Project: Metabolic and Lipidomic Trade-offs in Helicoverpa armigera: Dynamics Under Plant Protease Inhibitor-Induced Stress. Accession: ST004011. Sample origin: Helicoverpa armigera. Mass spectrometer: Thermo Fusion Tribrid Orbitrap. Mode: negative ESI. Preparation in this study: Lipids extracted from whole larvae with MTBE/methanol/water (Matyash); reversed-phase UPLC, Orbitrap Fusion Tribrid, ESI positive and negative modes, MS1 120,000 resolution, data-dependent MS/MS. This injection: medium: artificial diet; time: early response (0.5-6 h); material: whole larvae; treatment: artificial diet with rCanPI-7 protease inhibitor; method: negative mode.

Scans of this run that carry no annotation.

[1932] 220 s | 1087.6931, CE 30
strong (>30%): 281.2484 506.3246
weak (<5%): 112.9861 135.8292 174.0811 219.2597 224.0688 245.9491 256.9403 293.3342 387.7255 470.4902 475.2130 527.3329 874.2538

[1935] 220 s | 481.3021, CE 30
strong (>30%): 281.2484 282.2518 283.2548 284.2575
medium (5-30%): 78.9586 107.1287 152.9956 172.0044 198.0431 241.8351
weak (<5%): 388.8366

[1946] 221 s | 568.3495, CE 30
strong (>30%): 281.2484 282.2518 283.2547 508.3307
medium (5-30%): 224.0692 507.3279
weak (<5%): 225.0725 242.0792 506.3249

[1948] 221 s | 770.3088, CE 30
strong (>30%): 112.9854
medium (5-30%): 180.9725
weak (<5%): 177.1631 407.8136 416.1224 416.2400 518.0615

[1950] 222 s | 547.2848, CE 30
strong (>30%): 281.2481 282.2517
medium (5-30%): 196.0375 479.2968
weak (<5%): 214.0479

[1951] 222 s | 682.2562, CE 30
strong (>30%): 281.2483 478.2932
medium (5-30%): 112.9850 196.0374
weak (<5%): 168.1635 182.9951 206.8968 213.0409 213.0662 214.0490 410.3100 497.6661 520.8541

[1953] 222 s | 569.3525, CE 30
strong (>30%): 281.2482 282.2516 283.2546 284.2578 509.3327
medium (5-30%): 200.0835 507.3271
weak (<5%): 92.9140 100.9332 119.8760 134.8818 165.8570 224.0691 350.0439

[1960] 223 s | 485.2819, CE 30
strong (>30%): 485.2821
weak (<5%): 485.1989

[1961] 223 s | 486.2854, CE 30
strong (>30%): 486.2853
weak (<5%): 90.9123 257.2190 419.7308

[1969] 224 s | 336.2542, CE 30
strong (>30%): 76.9924 97.8593 121.0787 166.0977 261.8896 323.9779 336.2545

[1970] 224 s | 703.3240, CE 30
strong (>30%): 112.9853
weak (<5%): 106.9165 177.0265 204.9379 330.2150 417.4120 447.2468 501.1970 624.7811

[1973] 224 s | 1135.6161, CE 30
strong (>30%): 281.2479 478.2936
medium (5-30%): 76.9420 83.0128 165.8050 202.1013 292.1722 397.1559 398.0511 407.4475 580.4988 603.5045 696.5108 706.5409 789.8711 802.1621

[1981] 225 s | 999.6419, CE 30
strong (>30%): 281.2484
medium (5-30%): 196.0375 478.2932
weak (<5%): 406.6775 406.7084 409.3055 410.3115 472.1493 603.8680 648.9624

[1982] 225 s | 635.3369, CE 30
strong (>30%): 112.9853
medium (5-30%): 113.9885
weak (<5%): 135.1736 188.8195 281.2478 282.2513 330.4076 407.1716 553.9240

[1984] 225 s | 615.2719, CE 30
strong (>30%): 281.2483 282.2515 479.2965
medium (5-30%): 196.0375 365.1880 437.4343 478.2944
weak (<5%): 171.0501 355.2837 405.3302

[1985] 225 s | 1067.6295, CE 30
strong (>30%): 281.2483 478.2928
medium (5-30%): 179.8720 197.9427 248.0203 294.1176 410.3109 415.7273 457.8304 481.9806 521.5864 993.3627 1005.5845 1023.4962 1040.0291

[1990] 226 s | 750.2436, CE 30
strong (>30%): 281.2482 478.2930
medium (5-30%): 112.9851 148.8116 148.8200 148.8290 148.8388 148.8478 148.8569 148.8649 148.8819 196.0377 239.8228 295.2640 384.4648 450.1412 546.2790 731.5164

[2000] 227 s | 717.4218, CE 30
strong (>30%): 395.2433
medium (5-30%): 177.0759
weak (<5%): 88.9995 221.1542 277.1807 292.7267 309.7063 390.3056 449.2555 497.4190

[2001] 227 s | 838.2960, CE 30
strong (>30%): 112.9853
medium (5-30%): 105.0963 123.0198 140.1305 170.0661 175.9582 180.9724 181.8942 184.8992 204.2621 212.7758 235.8277 245.0448 248.9603 341.0405 406.9802 467.6966 512.3370

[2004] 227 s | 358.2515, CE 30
strong (>30%): 173.4838 173.4934
medium (5-30%): 75.7122 84.5805 91.7987 95.5199 112.5769 239.3757 295.9944 305.8601

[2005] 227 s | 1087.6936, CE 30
strong (>30%): 281.2484 506.3237
medium (5-30%): 154.1343 190.1430 242.0793 341.2513 514.9612 580.4250 643.5142

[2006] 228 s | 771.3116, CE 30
strong (>30%): 112.9853 148.8342
medium (5-30%): 90.9826 104.8811 148.8102 148.8162 148.8220 148.8274 148.8403 148.8460 148.8517 155.9715 182.9112 405.0148 430.4869 486.0276 638.1592

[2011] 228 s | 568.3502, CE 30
strong (>30%): 281.2483 282.2517 283.2547 508.3307
medium (5-30%): 224.0692
weak (<5%): 225.0725 242.0793 506.3253 507.3286

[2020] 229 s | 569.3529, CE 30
strong (>30%): 281.2484 282.2516 283.2552 284.2572
medium (5-30%): 86.1214 87.0797 90.8886 117.9016 154.8619 208.9651 223.9955 224.0700 228.9011 276.9212 453.0047 509.3344

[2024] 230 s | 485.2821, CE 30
strong (>30%): 485.2820
weak (<5%): 173.4867

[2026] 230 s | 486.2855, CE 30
strong (>30%): 486.2854
weak (<5%): 153.8949 176.2171 349.8962

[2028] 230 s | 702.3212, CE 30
strong (>30%): 112.9853
medium (5-30%): 281.2487
weak (<5%): 180.9720 201.2214 506.3237

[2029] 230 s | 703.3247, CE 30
strong (>30%): 112.9854
medium (5-30%): 147.8161 164.1142 267.9508 268.7509 685.2377

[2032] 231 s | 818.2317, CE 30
strong (>30%): 112.9851 281.2485 478.2926
medium (5-30%): 88.8977 98.0320 191.1191 285.7909 305.9395 370.3743 433.9681 466.9883 546.2764 724.1471

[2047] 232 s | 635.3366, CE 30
strong (>30%): 112.9854
medium (5-30%): 113.9885 326.7347 577.5645
weak (<5%): 85.0336 119.0011 227.2646 320.2692

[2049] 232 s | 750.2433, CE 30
strong (>30%): 281.2484 478.2936
medium (5-30%): 82.9742 112.9851 196.0371 237.1739 246.0955 310.2747 394.9713 485.5173 546.2791
weak (<5%): 331.3578

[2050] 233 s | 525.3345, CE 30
strong (>30%): 78.9588 525.3345
medium (5-30%): 137.1375 152.9952 174.9558 293.7668 325.0257 501.5830 511.0373 511.4205 514.9364
weak (<5%): 503.7665

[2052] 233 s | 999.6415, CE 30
strong (>30%): 281.2481
medium (5-30%): 124.9037 469.1128 478.2932 563.1826 590.4891 590.5445 766.4443

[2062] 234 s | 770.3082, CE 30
strong (>30%): 112.9853
medium (5-30%): 180.9726
weak (<5%): 124.1258 184.9716 188.9646 232.9341 234.1183 235.0262 330.9977 390.2649

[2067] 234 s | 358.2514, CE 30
strong (>30%): 75.0335 75.9863 90.9250 182.1651 185.9136 219.8576 297.3087

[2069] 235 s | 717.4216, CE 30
strong (>30%): 395.2436
medium (5-30%): 177.0766 395.2730
weak (<5%): 132.0204 279.1359 486.8505 494.1951 546.9006

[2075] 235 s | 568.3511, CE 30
strong (>30%): 281.2484 282.2517 283.2548
medium (5-30%): 224.0689 507.3286 508.3308
weak (<5%): 89.9913 150.1683 150.8172 219.9953 225.0730 242.0801 271.1113 474.4472 506.3276

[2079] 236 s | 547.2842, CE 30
strong (>30%): 281.2485 282.2517
medium (5-30%): 479.2989
weak (<5%): 94.8587 483.8469

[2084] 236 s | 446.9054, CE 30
strong (>30%): 174.9558
medium (5-30%): 96.9924 105.0174 133.0123 155.0143 175.0204 242.9435 309.0414 329.0477
weak (<5%): 76.9176 94.9965 146.9607 173.0250 231.0120 282.0550 295.7189 311.0362 355.4169

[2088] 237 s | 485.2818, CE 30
strong (>30%): 485.2821
weak (<5%): 173.4900

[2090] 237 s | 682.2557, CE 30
strong (>30%): 281.2483 478.2935
medium (5-30%): 112.9851
weak (<5%): 128.8973 196.0377 214.0485 318.3146 377.0396 447.4163 482.9421

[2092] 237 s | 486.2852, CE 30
strong (>30%): 486.2854
weak (<5%): 77.9115 86.8798 113.1399 177.0608 350.2695 391.8261 444.8305

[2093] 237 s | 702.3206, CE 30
strong (>30%): 112.9853
weak (<5%): 150.0172 224.9438 277.7595 281.2479 291.8524 320.3867 364.9935 408.3123 499.5737

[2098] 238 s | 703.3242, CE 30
strong (>30%): 112.9854
medium (5-30%): 176.1523 235.0855 471.5723 689.6381

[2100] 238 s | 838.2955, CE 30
strong (>30%): 112.9853
medium (5-30%): 79.8869 117.9511 128.9167 180.9723 213.2116 248.9594 551.1806 591.0146 677.3289

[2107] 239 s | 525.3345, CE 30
strong (>30%): 78.9588 525.3344
medium (5-30%): 152.9955 174.9560 177.1848 228.7594 418.9024 479.2914
weak (<5%): 136.0935

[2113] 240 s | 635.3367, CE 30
strong (>30%): 112.9853
medium (5-30%): 77.9951 83.9130 138.0044 182.1310 211.7558 327.1698 360.7419 473.3372 517.3094

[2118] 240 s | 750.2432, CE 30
strong (>30%): 148.8356 281.2484 478.2927
medium (5-30%): 112.9850 148.8124 148.8195 148.8271 148.8430 148.8500 148.8579 181.0249 219.0261 232.0064 305.9490 344.2422 486.8296 741.5780

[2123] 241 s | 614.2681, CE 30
strong (>30%): 281.2482 478.2930
medium (5-30%): 410.3104
weak (<5%): 112.9852 182.1528 196.0374 265.1250 277.9350 547.4291

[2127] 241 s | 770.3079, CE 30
strong (>30%): 112.9854
medium (5-30%): 180.9725
weak (<5%): 116.9763 130.0908 192.0529 244.9762 281.2487 298.7372 496.1052 694.7839 720.6525

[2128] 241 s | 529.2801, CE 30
strong (>30%): 135.8519 149.8124 172.1275 177.1913 193.9991 245.8181 321.8756 328.2802 344.1223 393.9572

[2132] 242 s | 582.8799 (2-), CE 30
strong (>30%): 174.9557 242.9432
medium (5-30%): 173.4837 173.4925 217.2510 253.8250 310.9301 366.5409 408.5710 409.6924 419.9824 429.8340 558.3148 662.1115 866.8912
weak (<5%): 76.0619 110.5552 124.4605

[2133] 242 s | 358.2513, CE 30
strong (>30%): 173.4872
medium (5-30%): 95.4588 104.3344 109.2727 115.4307 115.4489 115.5571 124.1584 145.2936 155.8182 175.2674 192.6826 214.4910 249.7523 255.6097

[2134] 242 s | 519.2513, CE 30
strong (>30%): 148.8250 148.8308 148.8490
medium (5-30%): 143.8189 287.7964 336.8646 359.2671 453.8966

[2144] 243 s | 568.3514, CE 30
strong (>30%): 281.2484 282.2518 283.2547
medium (5-30%): 377.4559 508.3306
weak (<5%): 128.8986 134.9508 172.0519

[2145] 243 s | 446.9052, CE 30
strong (>30%): 174.9557
medium (5-30%): 175.0204 242.9436
weak (<5%): 94.8807 96.9924 134.9441 141.8194 146.9608 149.1401 155.0143 180.9027 329.0473 343.2688 355.2554

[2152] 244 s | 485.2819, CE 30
strong (>30%): 485.2822
weak (<5%): 173.4855

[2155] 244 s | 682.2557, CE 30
strong (>30%): 281.2486 478.2939
medium (5-30%): 112.9853 264.0246 410.3101 568.6708
weak (<5%): 179.1647 192.8237 298.9691 300.3761 433.7812

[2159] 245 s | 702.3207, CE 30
strong (>30%): 112.9854
weak (<5%): 86.9368 100.0176 165.9391 306.9276 388.8445 656.4245

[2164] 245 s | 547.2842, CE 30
strong (>30%): 281.2485 282.2517
medium (5-30%): 134.9138 165.7958 196.0381 391.3817 408.9277 420.0088 479.2971

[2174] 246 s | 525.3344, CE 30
strong (>30%): 78.9588 525.3347
medium (5-30%): 127.0616 142.8323 152.9953 174.9557 217.8084 227.7948 278.3006 299.9254 336.0238 424.7822 438.2692 479.2944 516.3726

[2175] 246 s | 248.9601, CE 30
strong (>30%): 112.9854
medium (5-30%): 173.4897
weak (<5%): 93.5350 101.1355 111.7475 116.5586 161.3857 215.2079

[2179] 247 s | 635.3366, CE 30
strong (>30%): 112.9853
medium (5-30%): 84.0073 226.9641 230.8463 292.2685 311.1249 331.7722 392.7469 405.9154 411.9251 418.1168 479.3316

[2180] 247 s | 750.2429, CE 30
strong (>30%): 281.2486 478.2935
medium (5-30%): 112.9856 151.1871 153.0046 169.8332 191.9010 228.9310 278.1929 373.9092 406.4992 452.9832 566.5669

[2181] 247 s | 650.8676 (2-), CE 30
strong (>30%): 174.9558 242.9431 310.9310
medium (5-30%): 80.9751 93.8266 124.2663 159.4041 173.4889 176.6452 229.2982 276.3050 286.9541 309.4881 378.9181 409.6826 526.5241 578.5821 608.4442

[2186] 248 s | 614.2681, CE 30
strong (>30%): 281.2484 478.2937
weak (<5%): 111.8792 176.1311 195.0768 196.0374 344.8297 437.9910

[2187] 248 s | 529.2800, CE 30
strong (>30%): 121.8714 130.9673 158.0267 161.0901 198.0759 291.1263 311.0883 315.8074 367.7096 371.4390

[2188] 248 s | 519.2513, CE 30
strong (>30%): 75.0706 76.9831 109.9340 201.8857 281.3215 383.2946 461.3856

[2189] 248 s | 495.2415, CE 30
strong (>30%): 279.2325 495.2419
medium (5-30%): 79.9572 120.0666 343.7182 429.0612

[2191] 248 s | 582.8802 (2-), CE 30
strong (>30%): 174.9557 242.9432
medium (5-30%): 173.4856 173.4946 310.9305 486.2838
weak (<5%): 82.0686 130.5910 177.3382 180.3097 210.8736 222.3085 722.7050 871.4741

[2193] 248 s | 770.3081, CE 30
strong (>30%): 112.9853
medium (5-30%): 93.0137 98.9110 165.8015 180.9733 195.2112 224.0643 386.2250 665.4423 764.7639

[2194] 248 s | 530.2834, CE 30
strong (>30%): 75.9775 163.1906 165.0654 207.9939 232.7562 331.1079 341.1777 346.8729 368.7306

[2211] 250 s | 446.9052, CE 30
strong (>30%): 174.9558
medium (5-30%): 146.9607 242.9436
weak (<5%): 155.0143

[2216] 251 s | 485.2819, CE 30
strong (>30%): 485.2821
weak (<5%): 137.9170 297.2833 308.1031 390.7079 483.5476
